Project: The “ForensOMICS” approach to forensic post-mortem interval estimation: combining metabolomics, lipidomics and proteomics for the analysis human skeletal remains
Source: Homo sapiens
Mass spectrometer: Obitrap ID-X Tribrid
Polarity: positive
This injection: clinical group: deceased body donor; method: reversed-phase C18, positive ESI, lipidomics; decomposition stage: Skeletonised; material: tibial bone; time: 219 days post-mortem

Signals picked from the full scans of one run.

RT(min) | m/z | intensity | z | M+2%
1.64 | 1124.8265 | 4.4e5 | - | -
1.64 | 820.6011 | 3.6e5 | - | -
1.64 | 880.6171 | 3.6e5 | - | -
1.64 | 780.4609 | 2.9e5 | - | -
1.64 | 1037.7776 | 2.9e5 | - | -
1.64 | 571.3578 | 2.5e5 | - | -
1.64 | 904.5489 | 2.4e5 | - | -
1.65 | 604.3557 | 9.4e5 | 1 | -
1.65 | 560.3290 | 8.5e5 | 1 | -
1.65 | 371.2294 | 7.8e5 | - | -
1.65 | 505.3187 | 7.5e5 | 1 | -
1.65 | 416.2872 | 7.3e5 | - | -
1.65 | 372.2611 | 6.6e5 | - | -
1.65 | 460.3137 | 6.4e5 | - | -
1.65 | 736.4349 | 6.3e5 | 1 | -
1.65 | 504.3397 | 5.7e5 | - | -
1.65 | 481.2638 | 5.0e5 | - | -
1.65 | 461.2927 | 4.7e5 | - | -
1.65 | 516.3030 | 4.6e5 | - | -
1.65 | 570.4224 | 4.5e5 | - | -
1.65 | 402.2353 | 4.4e5 | - | -
1.65 | 483.3056 | 4.3e5 | - | -
1.65 | 784.4915 | 4.3e5 | 1 | -
1.65 | 945.6539 | 4.1e5 | - | -
1.65 | 1080.7998 | 4.1e5 | - | -
1.65 | 415.2557 | 3.9e5 | - | -
1.65 | 527.3318 | 3.9e5 | 2 | -
1.65 | 1168.8526 | 3.9e5 | - | -
1.65 | 638.9750 | 3.7e5 | - | -
1.65 | 525.2899 | 3.7e5 | - | -
1.65 | 772.6163 | 3.5e5 | 1 | -
1.65 | 548.3656 | 3.5e5 | - | -
1.65 | 860.5231 | 3.4e5 | - | -
1.65 | 472.2770 | 3.4e5 | - | -
1.65 | 733.4552 | 3.3e5 | - | -
1.65 | 549.3446 | 3.2e5 | 2 | -
1.65 | 816.4964 | 3.2e5 | - | -
1.65 | 800.5627 | 3.2e5 | - | -
1.65 | 569.3160 | 3.1e5 | - | -
1.65 | 446.2612 | 3.1e5 | - | -
1.65 | 534.3496 | 2.9e5 | - | -
1.65 | 370.7375 | 2.9e5 | - | -
1.65 | 492.3653 | 2.6e5 | - | -
1.65 | 844.5893 | 2.5e5 | - | -
1.65 | 586.2299 | 2.5e5 | - | -
1.65 | 593.3708 | 2.4e5 | 2 | -
1.65 | 921.6934 | 2.4e5 | - | -
1.65 | 365.1071 | 2.4e5 | - | -
1.65 | 817.6459 | 2.3e5 | - | -
1.65 | 490.2874 | 2.1e5 | - | -
1.65 | 358.2086 | 2.0e5 | - | -
1.65 | 592.3919 | 1.9e5 | - | -
1.65 | 505.8203 | 1.8e5 | 2 | -
1.66 | 393.2116 | 5.4e5 | - | -
1.66 | 437.2375 | 5.0e5 | - | -
1.66 | 439.2793 | 3.8e5 | - | -
1.66 | 490.3235 | 1.9e5 | - | -
1.69 | 402.2716 | 2.1e5 | - | -
1.70 | 667.4155 | 6.5e5 | 2 | -
1.70 | 887.4084 | 5.0e5 | 2 | -
1.70 | 689.4287 | 4.9e5 | 2 | -
1.70 | 772.4704 | 4.5e5 | 1 | -
1.70 | 973.4461 | 3.6e5 | 2 | -
1.70 | 711.4420 | 3.4e5 | 2 | -
1.70 | 1016.4640 | 3.2e5 | 2 | -
1.70 | 1059.9837 | 2.9e5 | 2 | -
1.70 | 1140.6894 | 2.8e5 | 1 | -
1.70 | 453.3454 | 2.3e5 | - | -
1.70 | 1102.5008 | 2.1e5 | 2 | -
1.71 | 623.3890 | 9.8e5 | 2 | -
1.71 | 468.2509 | 9.0e5 | 1 | -
1.71 | 645.4021 | 8.0e5 | 2 | -
1.71 | 490.1990 | 7.0e5 | 1 | -
1.71 | 684.4183 | 6.6e5 | 1 | -
1.71 | 728.4445 | 6.1e5 | 1 | -
1.71 | 640.3921 | 4.3e5 | 1 | -
1.71 | 930.4268 | 4.1e5 | 2 | -
1.71 | 596.3660 | 3.9e5 | 1 | -
1.71 | 844.3897 | 3.6e5 | 2 | -
1.71 | 473.3466 | 3.0e5 | - | -
1.71 | 801.3715 | 2.0e5 | 2 | -
1.72 | 552.3397 | 2.3e5 | - | -
1.73 | 1059.4824 | 2.1e5 | 1 | -
1.74 | 579.8643 | 9.1e5 | - | -
1.74 | 602.3789 | 2.7e5 | - | -
1.75 | 741.9596 | 2.1e5 | - | -
1.76 | 491.8124 | 9.7e5 | 2 | -
1.76 | 1052.6376 | 6.9e5 | 1 | 21
1.76 | 487.3625 | 6.1e5 | - | -
1.76 | 1096.6632 | 5.4e5 | 1 | -
1.76 | 531.3886 | 4.5e5 | - | -
1.76 | 443.3373 | 4.1e5 | - | -
1.76 | 575.4147 | 4.0e5 | - | -
1.76 | 719.4448 | 3.9e5 | - | -
1.76 | 1096.7952 | 2.9e5 | - | -
1.76 | 429.3202 | 2.8e5 | - | -
1.76 | 399.3098 | 2.7e5 | - | -
1.76 | 763.4719 | 2.3e5 | - | -
1.76 | 464.1721 | 1.9e5 | - | -
1.77 | 469.7993 | 7.1e5 | 2 | -
1.77 | 818.5033 | 3.0e5 | 3 | -
1.78 | 561.3987 | 2.7e5 | - | -
1.79 | 474.1564 | 3.5e5 | - | -
1.79 | 446.1616 | 3.3e5 | - | -
1.79 | 878.5384 | 3.2e5 | - | -
1.79 | 428.1506 | 2.6e5 | - | -
1.79 | 1198.7403 | 2.0e5 | - | -
1.79 | 364.1170 | 1.9e5 | - | -
1.80 | 675.4200 | 9.4e5 | 2 | -
1.80 | 447.2844 | 7.3e5 | 2 | -
1.80 | 697.4334 | 6.4e5 | 2 | -
1.80 | 719.9470 | 4.4e5 | - | -
1.80 | 688.4410 | 4.2e5 | - | -
1.80 | 817.2855 | 3.5e5 | - | -
1.80 | 517.3731 | 2.9e5 | - | -
1.80 | 619.4407 | 2.9e5 | - | -
1.80 | 383.2712 | 2.5e5 | - | -
1.80 | 800.5629 | 2.4e5 | - | -
1.80 | 702.4586 | 2.3e5 | - | -
1.80 | 483.8800 | 2.0e5 | - | -
1.81 | 785.5057 | 7.1e5 | 2 | -
1.81 | 807.5187 | 6.5e5 | - | -
1.81 | 430.1665 | 5.1e5 | 1 | -
1.81 | 360.1509 | 4.7e5 | 1 | -
1.81 | 519.3786 | 4.4e5 | - | -
1.81 | 514.3264 | 3.9e5 | - | -
1.81 | 568.7365 | 3.1e5 | - | -
1.81 | 764.4723 | 2.8e5 | - | -
1.81 | 488.2086 | 2.3e5 | - | -
1.81 | 665.7987 | 2.2e5 | - | -
1.81 | 919.5650 | 2.2e5 | - | -
1.81 | 817.0383 | 2.0e5 | - | -
1.81 | 818.1682 | 1.9e5 | - | -
1.81 | 414.0990 | 1.9e5 | - | -
1.82 | 837.2105 | 5.4e5 | 1 | -
1.82 | 1191.2300 | 2.8e5 | 2 | -
1.84 | 470.3512 | 4.7e5 | - | -
1.84 | 741.4805 | 1.0e6 | 2 | -
1.84 | 1112.6741 | 9.0e5 | 1 | -
1.84 | 1156.7021 | 8.5e5 | 1 | -
1.84 | 816.2819 | 8.4e5 | - | -
1.84 | 763.9949 | 7.4e5 | - | -
1.84 | 610.3838 | 6.6e5 | - | -
1.84 | 443.2346 | 5.6e5 | - | -
1.84 | 439.3336 | 5.4e5 | - | -
1.84 | 829.5315 | 4.4e5 | 2 | -
1.84 | 808.0210 | 4.4e5 | - | -
1.84 | 554.0612 | 4.1e5 | - | -
1.84 | 851.5443 | 4.0e5 | - | -
1.84 | 790.4874 | 4.0e5 | - | -
1.84 | 660.9878 | 3.3e5 | - | -
1.84 | 786.5094 | 3.3e5 | - | -
1.84 | 1192.2324 | 3.3e5 | - | -
1.84 | 1198.2380 | 3.3e5 | - | -
1.84 | 591.3884 | 3.2e5 | - | -
1.84 | 1184.8479 | 3.2e5 | - | -
1.84 | 539.3857 | 2.9e5 | - | -
1.84 | 679.4401 | 2.8e5 | - | -
1.84 | 922.6691 | 2.5e5 | - | -
1.84 | 771.4770 | 2.4e5 | 2 | -
1.84 | 708.4928 | 2.2e5 | - | -
1.84 | 809.4093 | 2.2e5 | - | -
1.84 | 379.1535 | 2.2e5 | - | -
1.84 | 506.2190 | 2.1e5 | - | -
1.84 | 509.7003 | 2.0e5 | - | -
1.84 | 689.4420 | 2.0e5 | - | -
1.85 | 672.4472 | 2.2e5 | - | -
1.86 | 697.9565 | 6.6e5 | 2 | -
1.86 | 844.0865 | 4.7e5 | - | -
1.86 | 749.4693 | 3.6e5 | 2 | -
1.86 | 946.1569 | 2.7e5 | - | -
1.86 | 616.9615 | 2.3e5 | - | -
1.86 | 635.4153 | 2.1e5 | - | -
1.86 | 423.3889 | 1.9e5 | - | -
1.87 | 402.2292 | 9.3e5 | 1 | -
1.87 | 1070.6541 | 3.1e5 | - | -
1.88 | 477.3027 | 9.6e5 | 2 | -
1.88 | 524.3231 | 5.9e5 | 1 | -
1.89 | 719.4681 | 7.0e5 | 2 | -
1.89 | 705.4393 | 5.6e5 | 2 | -
1.89 | 727.4522 | 3.8e5 | 2 | -
1.89 | 748.4769 | 3.7e5 | - | -
1.89 | 569.0702 | 2.9e5 | - | -
1.89 | 687.4093 | 2.9e5 | - | -
1.89 | 598.4208 | 2.7e5 | - | -
1.89 | 609.4031 | 2.3e5 | 2 | -
1.89 | 507.3711 | 2.2e5 | - | -
1.89 | 490.8025 | 2.0e5 | - | -
1.89 | 660.5176 | 1.9e5 | - | -
1.89 | 525.0449 | 1.8e5 | - | -
1.90 | 563.0700 | 7.7e5 | - | -
1.90 | 763.4936 | 7.2e5 | 1 | -
1.90 | 675.4423 | 6.5e5 | 2 | -
1.90 | 843.5856 | 4.9e5 | - | -
1.90 | 483.3775 | 4.8e5 | - | -
1.90 | 480.2973 | 4.6e5 | 1 | -
1.90 | 631.4159 | 3.9e5 | 2 | -
1.90 | 366.2081 | 3.6e5 | - | -
1.90 | 674.5038 | 2.4e5 | - | -
1.90 | 395.3576 | 2.4e5 | - | -
